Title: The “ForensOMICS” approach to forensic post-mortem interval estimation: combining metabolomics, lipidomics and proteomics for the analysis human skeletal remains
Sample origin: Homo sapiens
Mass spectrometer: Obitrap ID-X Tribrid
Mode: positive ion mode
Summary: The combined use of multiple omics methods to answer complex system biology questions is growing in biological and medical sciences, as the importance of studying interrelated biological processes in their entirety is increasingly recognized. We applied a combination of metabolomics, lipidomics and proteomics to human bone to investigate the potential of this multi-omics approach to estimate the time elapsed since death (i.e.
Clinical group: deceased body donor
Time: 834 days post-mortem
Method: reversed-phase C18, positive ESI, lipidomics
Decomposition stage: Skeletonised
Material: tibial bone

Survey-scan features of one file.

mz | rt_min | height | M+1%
627.436 | 0.04 | 2.4e5 | -
510.437 | 0.07 | 9.5e5 | -
554.463 | 0.07 | 6.7e5 | -
598.489 | 0.07 | 4.0e5 | -
686.541 | 0.07 | 2.4e5 | -
663.455 | 0.21 | 8.3e5 | -
680.479 | 0.21 | 7.1e5 | -
876.800 | 0.21 | 5.9e5 | -
902.816 | 0.21 | 5.0e5 | -
524.452 | 0.26 | 2.6e5 | -
555.466 | 0.26 | 2.3e5 | -
666.132 | 0.35 | 2.7e5 | -
708.513 | 0.43 | 3.6e5 | -
663.456 | 0.43 | 3.1e5 | -
568.735 | 0.44 | 3.8e5 | -
594.947 | 0.44 | 2.4e5 | -
483.879 | 0.55 | 2.4e5 | -
636.447 | 0.63 | 3.0e5 | -
554.463 | 0.80 | 6.1e5 | -
627.437 | 0.84 | 2.8e5 | -
554.463 | 0.91 | 6.3e5 | 39
598.489 | 0.91 | 4.1e5 | -
924.140 | 0.91 | 2.7e5 | -
1169.853 | 0.91 | 2.5e5 | 64
695.511 | 0.91 | 2.4e5 | 121
821.570 | 0.92 | 7.2e5 | -
1036.771 | 0.92 | 6.0e5 | -
1124.824 | 0.92 | 5.0e5 | 63
673.495 | 0.92 | 4.3e5 | -
554.060 | 0.92 | 4.1e5 | -
642.515 | 0.92 | 3.4e5 | -
629.503 | 0.92 | 3.2e5 | -
1096.792 | 0.92 | 3.2e5 | -
832.635 | 0.92 | 3.1e5 | -
1140.817 | 0.92 | 3.1e5 | -
519.377 | 0.92 | 2.9e5 | -
805.573 | 0.92 | 2.9e5 | -
686.541 | 0.92 | 2.9e5 | -
773.618 | 0.92 | 2.9e5 | -
888.111 | 0.92 | 2.6e5 | -
665.797 | 0.92 | 2.6e5 | -
1009.743 | 0.92 | 2.5e5 | -
673.529 | 0.92 | 2.4e5 | -
783.563 | 0.92 | 2.4e5 | -
804.605 | 0.92 | 2.3e5 | -
668.482 | 1.08 | 9.2e5 | 20
879.612 | 1.08 | 8.3e5 | 90
646.469 | 1.08 | 8.2e5 | -
747.567 | 1.08 | 7.8e5 | -
948.719 | 1.08 | 7.3e5 | -
602.443 | 1.08 | 7.3e5 | -
904.693 | 1.08 | 7.2e5 | -
902.127 | 1.08 | 7.0e5 | -
992.745 | 1.08 | 6.6e5 | 69
778.547 | 1.08 | 6.5e5 | -
554.463 | 1.08 | 6.4e5 | -
844.085 | 1.08 | 5.6e5 | -
816.641 | 1.08 | 5.2e5 | -
622.440 | 1.08 | 5.0e5 | -
480.390 | 1.08 | 4.7e5 | -
1008.740 | 1.08 | 4.7e5 | 66
598.489 | 1.08 | 4.5e5 | -
744.584 | 1.08 | 4.4e5 | 28
964.714 | 1.08 | 4.3e5 | 54
568.401 | 1.08 | 4.3e5 | 24
717.521 | 1.08 | 4.3e5 | 47
1037.775 | 1.08 | 4.3e5 | -
1168.850 | 1.08 | 4.3e5 | -
788.609 | 1.08 | 4.2e5 | -
642.515 | 1.08 | 4.2e5 | -
920.687 | 1.08 | 4.2e5 | -
636.780 | 1.08 | 4.1e5 | -
713.010 | 1.08 | 4.1e5 | -
1081.801 | 1.08 | 4.0e5 | -
815.078 | 1.08 | 3.9e5 | -
524.416 | 1.08 | 3.8e5 | -
1052.766 | 1.08 | 3.7e5 | 59
583.076 | 1.08 | 3.5e5 | -
909.622 | 1.08 | 3.5e5 | -
598.419 | 1.08 | 3.5e5 | -
793.064 | 1.08 | 3.5e5 | -
509.699 | 1.08 | 3.4e5 | -
762.051 | 1.08 | 3.4e5 | 93
583.745 | 1.08 | 3.4e5 | -
1125.827 | 1.08 | 3.3e5 | -
511.440 | 1.08 | 3.3e5 | -
924.642 | 1.08 | 3.2e5 | -
541.415 | 1.08 | 3.1e5 | -
554.392 | 1.08 | 3.1e5 | -
739.537 | 1.08 | 3.1e5 | -
804.567 | 1.08 | 3.0e5 | -
686.542 | 1.08 | 2.9e5 | -
902.628 | 1.08 | 2.9e5 | -
525.043 | 1.08 | 2.8e5 | -
642.479 | 1.08 | 2.8e5 | -
409.373 | 1.08 | 2.8e5 | -
651.986 | 1.08 | 2.7e5 | -
612.468 | 1.08 | 2.6e5 | -
695.511 | 1.08 | 2.6e5 | -
651.790 | 1.08 | 2.6e5 | -
594.947 | 1.08 | 2.6e5 | -
848.630 | 1.08 | 2.6e5 | -
945.651 | 1.08 | 2.5e5 | 95
641.778 | 1.08 | 2.5e5 | -
968.165 | 1.08 | 2.3e5 | -
607.960 | 1.08 | 2.2e5 | -
874.785 | 1.12 | 4.2e5 | -
876.800 | 1.12 | 3.8e5 | -
663.456 | 1.12 | 3.4e5 | -
902.816 | 1.12 | 3.2e5 | -
548.728 | 1.17 | 7.3e5 | -
771.052 | 1.19 | 4.8e5 | -
923.638 | 1.19 | 3.3e5 | 104
480.427 | 1.19 | 3.2e5 | -
739.536 | 1.19 | 3.1e5 | 101
392.374 | 1.19 | 3.0e5 | -
746.526 | 1.19 | 2.9e5 | -
629.503 | 1.19 | 2.5e5 | -
539.719 | 1.19 | 2.5e5 | -
656.531 | 1.19 | 2.3e5 | -
646.971 | 1.19 | 2.3e5 | -
584.473 | 1.21 | 1.0e6 | 36
554.463 | 1.21 | 9.1e5 | 32
645.498 | 1.21 | 7.8e5 | -
672.526 | 1.21 | 7.7e5 | 33
821.570 | 1.21 | 7.4e5 | 108
756.535 | 1.21 | 7.2e5 | -
572.433 | 1.21 | 7.0e5 | 36
992.745 | 1.21 | 7.0e5 | 43
948.719 | 1.21 | 6.9e5 | 60
901.625 | 1.21 | 6.9e5 | 62
904.693 | 1.21 | 6.8e5 | 52
364.343 | 1.21 | 6.6e5 | -
1124.824 | 1.21 | 6.5e5 | 58
879.611 | 1.21 | 6.5e5 | 124
878.641 | 1.21 | 6.4e5 | 19
1080.797 | 1.21 | 6.4e5 | 72
727.026 | 1.21 | 6.3e5 | -
860.666 | 1.21 | 5.9e5 | 58
689.524 | 1.21 | 5.9e5 | -
1168.850 | 1.21 | 5.9e5 | 65
1036.772 | 1.21 | 5.8e5 | 64
607.095 | 1.21 | 5.7e5 | -
598.489 | 1.21 | 5.7e5 | 32
705.013 | 1.21 | 5.7e5 | -
673.495 | 1.21 | 5.5e5 | 42
716.552 | 1.21 | 5.5e5 | -
844.085 | 1.21 | 5.4e5 | 86
505.892 | 1.21 | 5.4e5 | -
629.469 | 1.21 | 5.1e5 | 41
749.038 | 1.21 | 4.8e5 | -
761.547 | 1.21 | 4.7e5 | 72
717.521 | 1.21 | 4.7e5 | 56
820.599 | 1.21 | 4.7e5 | 33
524.416 | 1.21 | 4.6e5 | 32
858.602 | 1.21 | 4.5e5 | -
1096.793 | 1.21 | 4.5e5 | 55
920.687 | 1.21 | 4.5e5 | 47
832.636 | 1.21 | 4.5e5 | 60
800.561 | 1.21 | 4.4e5 | -
864.625 | 1.21 | 4.4e5 | -
436.400 | 1.21 | 4.3e5 | -
576.411 | 1.21 | 4.2e5 | -
805.574 | 1.21 | 4.2e5 | 26
651.455 | 1.21 | 4.2e5 | -
876.661 | 1.21 | 4.2e5 | 61
865.596 | 1.21 | 4.2e5 | 58
945.652 | 1.21 | 4.1e5 | 111
887.609 | 1.21 | 4.1e5 | 67
585.442 | 1.21 | 4.0e5 | -
642.516 | 1.21 | 4.0e5 | 28
1052.766 | 1.21 | 4.0e5 | 73
372.260 | 1.21 | 4.0e5 | -
637.115 | 1.21 | 4.0e5 | -
686.541 | 1.21 | 3.9e5 | 33
760.579 | 1.21 | 3.9e5 | 43
563.738 | 1.21 | 3.9e5 | -
772.614 | 1.21 | 3.8e5 | -
524.452 | 1.21 | 3.7e5 | -
1184.845 | 1.21 | 3.6e5 | 49
1140.818 | 1.21 | 3.5e5 | -
728.589 | 1.21 | 3.4e5 | 53
700.557 | 1.21 | 3.4e5 | -
695.511 | 1.21 | 3.4e5 | 70
684.562 | 1.21 | 3.3e5 | 29
598.453 | 1.21 | 3.2e5 | 29
572.464 | 1.21 | 3.0e5 | -
651.485 | 1.21 | 3.0e5 | 63
690.997 | 1.21 | 2.9e5 | -
910.124 | 1.21 | 2.8e5 | -
612.427 | 1.21 | 2.8e5 | -
757.036 | 1.21 | 2.7e5 | -
686.505 | 1.21 | 2.7e5 | 44
849.600 | 1.21 | 2.6e5 | 37
409.373 | 1.21 | 2.6e5 | -
528.438 | 1.21 | 2.6e5 | -
966.694 | 1.21 | 2.6e5 | -
815.078 | 1.21 | 2.6e5 | -
612.504 | 1.21 | 2.5e5 | -
568.479 | 1.21 | 2.5e5 | -
